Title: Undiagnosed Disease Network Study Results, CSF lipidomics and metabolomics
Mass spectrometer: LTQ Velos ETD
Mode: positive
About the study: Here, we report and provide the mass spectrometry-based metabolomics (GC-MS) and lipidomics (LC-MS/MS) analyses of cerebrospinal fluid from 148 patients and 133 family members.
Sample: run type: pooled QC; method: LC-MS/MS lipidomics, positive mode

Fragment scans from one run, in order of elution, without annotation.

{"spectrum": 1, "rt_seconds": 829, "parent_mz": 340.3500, "mz": [304.3652, 305.3392, 322.3128, 323.3448], "rel": [78, 466, 161, 999]}

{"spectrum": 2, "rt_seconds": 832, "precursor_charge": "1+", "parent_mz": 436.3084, "mz": [98.9751, 376.2884, 394.2992, 436.3097], "rel": [49, 999, 198, 631]}

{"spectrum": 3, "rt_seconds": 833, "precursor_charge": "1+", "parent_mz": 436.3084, "mz": [376.3035, 377.3076], "rel": [999, 108]}

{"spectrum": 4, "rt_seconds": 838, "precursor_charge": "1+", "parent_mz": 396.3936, "mz": [171.9011, 179.1484, 186.0436, 237.1573, 242.1308, 256.1793, 267.1509, 273.2886, 284.1534, 285.2515, 295.2206, 298.2646, 299.1622, 312.2249, 336.1922, 337.1948, 338.4199, 339.3418, 340.2666, 354.1911, 355.2007, 360.1829, 361.2423, 364.3394, 376.3154, 377.4607, 378.2541, 379.2031], "rel": [108, 132, 135, 143, 205, 161, 136, 167, 195, 136, 211, 861, 277, 214, 331, 372, 157, 257, 269, 156, 151, 359, 181, 117, 438, 119, 999, 560]}

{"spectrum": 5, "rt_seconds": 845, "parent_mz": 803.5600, "mz": [219.1743, 220.1776, 221.1808], "rel": [999, 759, 144]}

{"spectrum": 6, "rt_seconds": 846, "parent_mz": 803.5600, "mz": [203.0940, 204.1773, 219.1939, 220.1606, 221.1617, 729.6309, 730.4163, 785.5821, 786.5160], "rel": [53, 44, 999, 792, 173, 53, 73, 181, 321]}

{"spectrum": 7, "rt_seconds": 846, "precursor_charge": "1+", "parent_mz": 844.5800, "mz": [364.0793, 580.6762, 590.2765, 626.0812, 659.4476, 732.2274, 758.9030, 766.6054, 784.5690, 788.2628, 826.4977, 827.6197, 829.8462], "rel": [74, 57, 53, 104, 91, 93, 56, 68, 103, 999, 119, 59, 125]}

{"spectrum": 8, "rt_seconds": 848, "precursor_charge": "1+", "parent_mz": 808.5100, "mz": [152.0067, 219.1744, 220.1777, 241.1565, 242.1599, 370.1737, 371.1768, 372.1796, 588.3414, 589.3441, 590.3473, 808.5139], "rel": [150, 83, 46, 79, 44, 356, 258, 41, 115, 302, 80, 999]}

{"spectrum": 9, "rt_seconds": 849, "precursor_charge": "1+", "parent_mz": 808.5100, "mz": [241.0661, 242.0718, 370.1017, 371.0908, 372.0623, 588.3401, 589.2654, 590.2118], "rel": [89, 54, 538, 405, 57, 487, 999, 217]}

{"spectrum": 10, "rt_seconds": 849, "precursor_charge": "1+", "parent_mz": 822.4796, "mz": [219.1744, 330.1061, 386.1745, 548.2726, 604.3347, 766.4395, 822.4906], "rel": [16, 62, 32, 112, 96, 356, 999]}

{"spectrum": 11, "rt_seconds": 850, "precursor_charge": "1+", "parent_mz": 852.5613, "mz": [392.3122, 416.2040, 489.7228, 518.3514, 520.5472, 562.4673, 577.9949, 596.0895, 612.5183, 634.2913, 635.3486, 663.7999, 689.4003, 694.6945, 716.5117, 722.3746, 734.3781, 767.1902, 768.2964, 778.6132, 786.5415, 790.2578, 792.5643, 795.0970, 809.5980, 816.5876, 834.4351, 835.6125], "rel": [66, 87, 88, 64, 71, 52, 76, 51, 81, 999, 76, 71, 60, 70, 51, 84, 55, 85, 126, 56, 111, 122, 86, 67, 65, 48, 282, 65]}

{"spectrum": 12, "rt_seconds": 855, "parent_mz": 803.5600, "mz": [219.1741, 220.1776, 221.1806], "rel": [999, 786, 177]}
